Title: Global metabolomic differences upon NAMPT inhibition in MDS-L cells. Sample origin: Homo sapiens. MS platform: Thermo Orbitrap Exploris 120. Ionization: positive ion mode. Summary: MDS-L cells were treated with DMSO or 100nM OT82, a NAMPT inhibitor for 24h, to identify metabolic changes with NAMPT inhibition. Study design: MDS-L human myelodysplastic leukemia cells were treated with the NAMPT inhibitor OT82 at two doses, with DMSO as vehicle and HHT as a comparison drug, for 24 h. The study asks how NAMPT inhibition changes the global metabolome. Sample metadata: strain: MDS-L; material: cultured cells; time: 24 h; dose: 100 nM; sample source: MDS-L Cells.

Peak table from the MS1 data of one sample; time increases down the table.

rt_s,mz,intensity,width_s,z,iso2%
98,278.410,3.1e4,1,-,-
98,282.910,3.0e4,26,-,-
98,170.982,3.0e4,2,-,-
98,523.767,3.0e4,3,-,-
98,205.962,2.9e4,3,-,-
98,237.939,2.8e4,5,-,-
99,195.993,1.6e5,49,-,-
99,163.940,1.6e5,2,-,-
99,227.983,1.6e5,3,-,-
99,135.945,1.1e5,2,-,-
99,169.977,7.3e4,2,-,-
99,280.900,6.9e4,2,-,-
99,213.960,6.5e4,1,-,-
99,177.972,6.4e4,3,-,-
99,271.402,6.2e4,1,-,-
99,304.892,6.1e4,3,-,-
99,203.931,6.0e4,1,-,-
99,140.962,5.9e4,34,-,-
99,189.959,5.9e4,5,-,-
99,101.060,5.8e4,36,-,-
99,194.982,4.2e4,4,-,-
99,111.044,3.9e4,49,-,-
99,315.905,3.8e4,2,-,-
99,263.383,3.6e4,2,-,-
99,278.897,3.5e4,11,-,-
99,142.991,3.4e4,16,-,-
99,588.724,3.4e4,1,-,-
99,255.876,3.3e4,3,-,-
99,105.016,3.2e4,8,-,-
99,234.943,3.1e4,5,-,-
99,170.488,3.1e4,5,-,-
99,354.932,3.1e4,18,-,-
99,188.979,3.0e4,15,-,-
99,168.065,3.3e4,8,-,-
99,99.056,2.9e4,51,-,-
99,101.012,7.3e4,9,-,-
99,73.065,4.9e4,14,-,-
99,128.042,3.9e4,49,-,-
99,112.039,3.3e4,5,-,-
99,98.060,3.2e4,27,-,-
100,110.522,8.0e4,2,-,-
100,115.050,3.3e4,5,-,-
100,207.985,3.0e4,5,-,-
100,143.070,2.9e4,6,-,-
100,83.039,3.1e4,6,-,-
101,126.055,1.4e5,68,-,-
101,185.989,2.9e4,10,-,-
101,139.050,2.8e4,5,-,-
101,104.071,4.5e4,55,-,-
101,236.957,4.3e4,6,-,-
101,187.096,3.1e4,38,-,-
102,86.097,3.0e4,6,-,-
102,181.996,3.0e4,6,-,-
102,194.118,3.6e5,2,1,-
102,110.522,9.7e4,2,-,-
102,119.528,1.4e5,55,-,-
103,210.112,4.8e4,4,-,-
103,146.981,2.8e4,3,-,-
103,220.118,4.3e5,2,1,-
103,242.100,8.6e4,2,-,-
103,247.167,4.6e5,2,1,-
103,173.078,2.4e5,1,-,-
103,151.096,5.0e4,1,-,-
103,178.123,6.8e4,2,-,-
103,140.071,3.4e4,5,-,-
104,208.133,5.4e4,1,-,-
104,271.227,4.8e4,65,-,-
104,243.183,7.3e4,1,-,-
104,230.140,6.8e4,2,-,-
104,184.058,5.6e4,4,-,-
104,384.772,5.1e4,1,-,-
104,263.684,2.1e5,1,2,-
104,256.850,1.2e5,1,-,-
104,242.175,6.7e4,1,-,-
104,302.196,6.5e4,1,-,-
104,100.112,5.2e4,53,-,-
104,269.211,4.2e4,36,-,-
104,710.221,4.4e5,1,-,-
104,621.194,1.8e5,1,-,-
104,710.508,1.4e5,1,-,-
104,263.935,1.3e5,1,-,-
104,110.522,1.2e5,2,-,-
104,830.421,1.2e5,1,-,-
104,166.086,8.9e4,2,-,-
104,334.479,8.3e4,1,-,-
104,351.243,7.7e4,1,-,-
104,135.970,3.2e4,16,-,-
105,712.077,4.1e5,1,-,-
105,830.756,3.8e5,1,3,-
105,712.507,3.7e5,1,-,-
105,828.424,3.4e5,1,-,-
105,830.589,3.1e5,1,3,-
105,712.650,2.6e5,1,-,-
105,195.123,2.0e5,1,-,-
105,623.319,1.8e5,1,-,-
105,711.934,1.8e5,1,-,-
105,712.793,1.7e5,1,-,-
105,623.193,1.5e5,1,2,-
105,623.444,1.5e5,1,-,-
105,267.785,1.2e5,1,-,-
105,324.621,1.1e5,1,-,-
105,267.985,1.0e5,1,-,-
105,826.428,8.7e4,1,-,-
105,192.138,8.7e4,1,-,-
105,324.420,7.4e4,2,-,-
105,232.154,6.2e4,2,-,-
105,268.186,4.0e4,1,-,-
105,298.097,4.6e5,1,-,-
105,314.092,1.3e5,1,-,-
105,299.695,1.2e5,1,-,-
105,290.189,5.8e4,1,-,-
105,347.226,1.1e5,1,-,-
105,304.864,7.5e4,1,-,-
105,296.593,5.4e4,1,-,-
106,292.443,3.4e5,1,-,-
106,290.591,2.6e5,1,-,-
106,290.791,2.4e5,1,-,-
106,362.987,1.9e5,1,2,-
106,256.176,1.5e5,1,-,-
106,441.788,1.3e5,1,-,-
106,347.427,1.3e5,1,-,-
106,389.254,1.3e5,1,-,-
106,363.238,1.2e5,1,-,-
106,112.520,1.2e5,5,-,-
106,284.186,1.1e5,1,-,-
106,347.628,1.1e5,1,-,-
106,176.074,9.9e4,2,-,-
106,178.991,8.1e4,29,-,-
106,336.720,8.0e4,1,3,-
106,112.967,7.5e4,32,-,-
106,289.523,7.2e4,1,-,-
106,583.377,6.5e4,1,-,-
106,116.524,4.9e4,5,-,-
106,173.030,4.4e4,9,-,-
106,200.991,3.8e4,3,-,-
106,94.546,3.6e4,2,-,-
106,160.097,3.1e4,59,-,-
106,148.958,1.2e5,2,-,-
106,280.186,1.1e5,1,-,-
106,319.399,1.0e5,1,-,-
106,270.910,9.7e4,2,-,-
106,157.989,8.8e4,9,-,-
106,290.992,8.5e4,1,-,-
106,150.458,6.0e4,2,-,-
106,249.939,5.7e4,2,-,-
106,180.990,4.9e4,50,-,-
106,224.128,4.3e4,1,-,-
106,501.807,3.9e4,1,-,-
106,123.040,3.2e4,4,-,-
106,175.977,2.4e5,3,-,-
106,328.203,1.9e5,1,-,-
106,170.469,1.8e5,2,-,-
106,217.003,1.6e5,3,-,-
106,285.400,1.0e5,1,-,-
106,257.034,8.4e4,3,-,-
106,370.033,7.6e4,1,-,-
106,265.886,7.0e4,3,-,-
106,83.060,6.7e4,6,-,-
106,193.987,5.2e4,2,-,-
106,172.996,5.1e4,1,-,-
106,290.379,5.1e4,2,-,-
106,299.597,5.0e4,1,-,-
106,570.713,4.1e4,1,-,-
106,183.988,3.8e4,4,-,-
106,300.202,4.4e5,2,2,-
106,283.175,3.9e5,1,-,-
106,320.951,2.1e5,1,-,-
106,231.916,1.7e5,2,-,-
106,313.598,1.6e5,1,-,-
106,80.050,1.5e5,6,-,-
106,144.066,1.4e5,57,-,-
106,313.397,1.3e5,1,-,-
106,490.818,1.1e5,2,-,-
106,167.999,9.7e4,14,-,-
106,154.475,6.6e4,2,-,-
106,234.019,6.4e4,2,-,-
106,200.000,6.2e4,2,-,-
106,213.076,5.9e4,65,-,-
106,147.031,5.1e4,6,-,-
106,365.194,5.1e4,9,-,-
106,185.081,5.0e4,13,-,-
106,132.004,4.0e4,4,-,-
107,305.157,3.5e5,1,-,-
107,320.700,3.4e5,1,-,-
107,342.875,1.6e5,1,-,-
107,158.986,1.1e5,6,-,-
107,174.128,9.0e4,66,-,-
107,133.975,8.0e4,28,-,-
107,155.070,3.9e4,43,-,-
107,316.212,3.7e5,1,-,-
107,157.084,3.3e5,3,-,-
107,349.183,3.2e5,1,-,-
107,327.201,2.2e5,1,-,-
107,272.233,1.4e5,1,-,-
107,181.988,4.8e4,29,-,-
107,246.170,3.1e5,1,-,-
107,952.744,1.9e5,1,-,-
107,135.102,1.3e5,2,-,-
107,128.036,1.3e5,3,-,-
107,128.055,9.1e4,2,-,-
